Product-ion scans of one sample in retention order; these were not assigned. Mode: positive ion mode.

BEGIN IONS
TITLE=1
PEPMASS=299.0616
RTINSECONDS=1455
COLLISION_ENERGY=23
202.0777 100
203.0824 19
299.0623 18
225.1276 17
58.9940 17
222.1485 16
220.8400 16
101.9983 15
END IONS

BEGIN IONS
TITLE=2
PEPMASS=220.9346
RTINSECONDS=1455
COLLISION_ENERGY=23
90.9767 100
202.0776 99
144.0854 18
165.0552 18
81.9305 17
93.9885 17
72.0079 17
END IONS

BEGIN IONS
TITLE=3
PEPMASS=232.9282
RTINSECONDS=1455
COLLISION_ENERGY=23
202.0779 100
88.9785 23
228.9686 21
122.9777 17
END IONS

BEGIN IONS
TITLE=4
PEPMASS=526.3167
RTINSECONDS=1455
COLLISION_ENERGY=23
202.0780 100
136.4718 16
77.9072 15
96.6645 15
165.5387 14
85.6679 14
378.7931 14
178.4591 14
386.6368 14
123.4540 13
86.1694 13
END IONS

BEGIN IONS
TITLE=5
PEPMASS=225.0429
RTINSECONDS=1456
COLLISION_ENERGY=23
202.0778 100
225.0435 60
129.8773 17
101.0933 13
END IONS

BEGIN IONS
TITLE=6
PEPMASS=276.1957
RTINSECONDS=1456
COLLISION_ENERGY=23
202.0778 100
276.1956 30
228.9628 26
228.9747 16
244.9890 14
175.8213 14
195.9665 14
70.0406 13
END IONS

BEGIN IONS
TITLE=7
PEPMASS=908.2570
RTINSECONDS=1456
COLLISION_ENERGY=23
202.0776 100
355.0708 19
431.6936 15
107.9663 14
525.8563 14
293.2388 13
651.5187 13
877.6619 13
338.7294 13
330.9138 12
END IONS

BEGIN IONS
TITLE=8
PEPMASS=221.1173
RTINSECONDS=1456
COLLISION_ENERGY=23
221.1174 100
202.0779 26
90.9767 19
88.9784 5
203.0833 5
181.8384 4
84.0828 4
END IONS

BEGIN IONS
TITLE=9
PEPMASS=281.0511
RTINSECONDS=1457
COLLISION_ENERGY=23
202.0775 100
281.0506 37
201.1523 21
228.9661 20
99.0827 18
END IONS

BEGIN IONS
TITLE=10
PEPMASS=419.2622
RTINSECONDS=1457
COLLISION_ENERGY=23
202.0778 100
228.9620 55
79.8527 16
74.1139 16
156.1192 15
89.7616 14
171.3661 14
109.5228 14
54.2622 14
92.2451 14
252.3707 13
50.5235 13
231.4472 13
323.4298 13
90.1913 13
115.1831 13
70.2028 13
65.6688 13
77.4504 12
END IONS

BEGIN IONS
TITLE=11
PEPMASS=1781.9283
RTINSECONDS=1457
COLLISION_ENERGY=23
202.0781 100
952.5585 19
391.2216 18
1514.7094 18
1318.7972 18
190.9614 17
213.1632 17
440.0793 17
END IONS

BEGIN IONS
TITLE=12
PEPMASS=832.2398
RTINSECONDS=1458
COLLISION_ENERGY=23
355.0692 100
299.0623 29
281.0512 23
429.0887 18
415.0360 18
107.9668 15
239.0954 15
228.9660 14
359.0283 13
436.4115 11
194.2344 11
END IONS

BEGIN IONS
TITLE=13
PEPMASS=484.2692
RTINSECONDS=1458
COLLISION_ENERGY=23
484.2751 100
94.5003 37
350.4656 36
85.6670 36
77.8516 34
93.8498 33
215.0968 31
112.3330 31
84.2317 31
153.5528 30
115.2010 30
58.8209 30
57.2587 29
99.7708 29
242.5189 29
53.6997 29
323.8303 27
END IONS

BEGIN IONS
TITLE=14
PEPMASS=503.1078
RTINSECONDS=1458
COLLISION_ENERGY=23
299.0613 100
415.0365 72
281.0507 63
67.8950 44
283.9898 41
344.9007 37
448.7816 37
167.0562 37
211.9816 34
END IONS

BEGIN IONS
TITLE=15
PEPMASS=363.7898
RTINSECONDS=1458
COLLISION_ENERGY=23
228.9652 100
89.9631 86
263.0175 81
51.0016 76
94.9333 75
157.0640 75
END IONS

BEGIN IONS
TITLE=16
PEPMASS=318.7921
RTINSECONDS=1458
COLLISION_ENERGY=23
88.9783 100
274.8554 65
135.0809 63
272.2352 59
137.1419 55
122.1548 55
END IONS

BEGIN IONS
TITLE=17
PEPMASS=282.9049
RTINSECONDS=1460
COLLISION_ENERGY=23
202.0896 100
126.0269 57
210.0986 55
228.9661 52
53.9731 44
END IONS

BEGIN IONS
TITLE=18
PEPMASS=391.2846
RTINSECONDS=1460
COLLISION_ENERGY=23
244.5595 100
118.7315 98
57.4205 90
145.9877 86
120.4487 86
179.1784 84
350.4469 78
128.5446 78
158.5372 78
END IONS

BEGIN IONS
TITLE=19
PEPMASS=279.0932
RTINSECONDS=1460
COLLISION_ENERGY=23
279.0934 100
144.6934 9
139.4586 8
170.3549 8
65.1283 8
END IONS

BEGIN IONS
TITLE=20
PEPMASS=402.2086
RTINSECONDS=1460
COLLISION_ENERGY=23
202.0895 100
100.0632 66
158.8730 65
239.2767 65
123.0290 65
363.8322 64
388.8039 61
228.9668 61
196.8988 60
104.1348 60
END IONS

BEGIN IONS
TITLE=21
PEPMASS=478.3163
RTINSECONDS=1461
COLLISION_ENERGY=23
228.9624 100
113.9249 76
291.9812 76
441.4209 75
81.8983 73
350.8606 67
110.0820 65
END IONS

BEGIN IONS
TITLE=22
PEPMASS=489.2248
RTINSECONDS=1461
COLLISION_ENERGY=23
489.2246 100
202.0895 13
418.9962 10
375.3373 8
90.9552 7
53.9343 6
419.0333 6
END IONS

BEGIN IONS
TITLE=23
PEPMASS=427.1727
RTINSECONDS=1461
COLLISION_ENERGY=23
427.1729 100
202.0895 34
262.7881 23
64.0970 23
247.2021 20
77.0981 19
346.6618 19
58.0314 19
END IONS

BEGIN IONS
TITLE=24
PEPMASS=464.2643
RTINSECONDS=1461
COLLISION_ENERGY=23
103.3949 100
69.3213 92
72.4882 90
88.7245 87
257.3833 85
224.1595 84
126.3466 83
89.7513 83
143.2931 83
159.4570 82
108.2223 81
72.5263 80
109.3155 80
429.0075 79
54.6005 77
54.9848 77
179.4206 76
73.6772 75
END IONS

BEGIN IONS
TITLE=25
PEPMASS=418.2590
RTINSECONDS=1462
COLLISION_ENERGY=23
70.9439 100
196.8991 79
57.9963 77
252.0482 74
61.0516 72
372.2028 69
END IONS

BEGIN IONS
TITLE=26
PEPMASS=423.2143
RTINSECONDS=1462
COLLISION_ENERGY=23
423.2137 100
228.9658 8
109.9903 6
152.8594 5
56.0743 5
175.8801 5
END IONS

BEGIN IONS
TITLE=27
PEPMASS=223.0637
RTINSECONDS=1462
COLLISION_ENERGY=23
223.0630 100
202.0897 32
189.9511 16
140.0403 16
END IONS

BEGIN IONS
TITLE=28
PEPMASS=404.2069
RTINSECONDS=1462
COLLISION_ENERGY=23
65.5178 100
212.0638 97
100.8594 95
80.8426 92
215.4009 90
98.2155 82
102.6001 81
74.5003 81
END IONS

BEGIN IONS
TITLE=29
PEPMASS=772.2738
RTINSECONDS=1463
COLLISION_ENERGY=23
80.9478 100
228.9662 90
107.9668 89
94.9209 73
END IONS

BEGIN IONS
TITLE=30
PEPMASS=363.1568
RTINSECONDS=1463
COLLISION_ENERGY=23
363.1564 100
202.0897 31
233.0556 19
70.9338 14
308.0647 14
145.8405 14
221.9617 13
75.9630 13
END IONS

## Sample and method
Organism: Homo sapiens
MS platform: Thermo Orbitrap Exploris 240
Time: 72 hours post infection
Treatment: HCMV infection (TB40/E-GFP)
Material: cultured fibroblast cells
Strain: HFF-hTERT fibroblasts
This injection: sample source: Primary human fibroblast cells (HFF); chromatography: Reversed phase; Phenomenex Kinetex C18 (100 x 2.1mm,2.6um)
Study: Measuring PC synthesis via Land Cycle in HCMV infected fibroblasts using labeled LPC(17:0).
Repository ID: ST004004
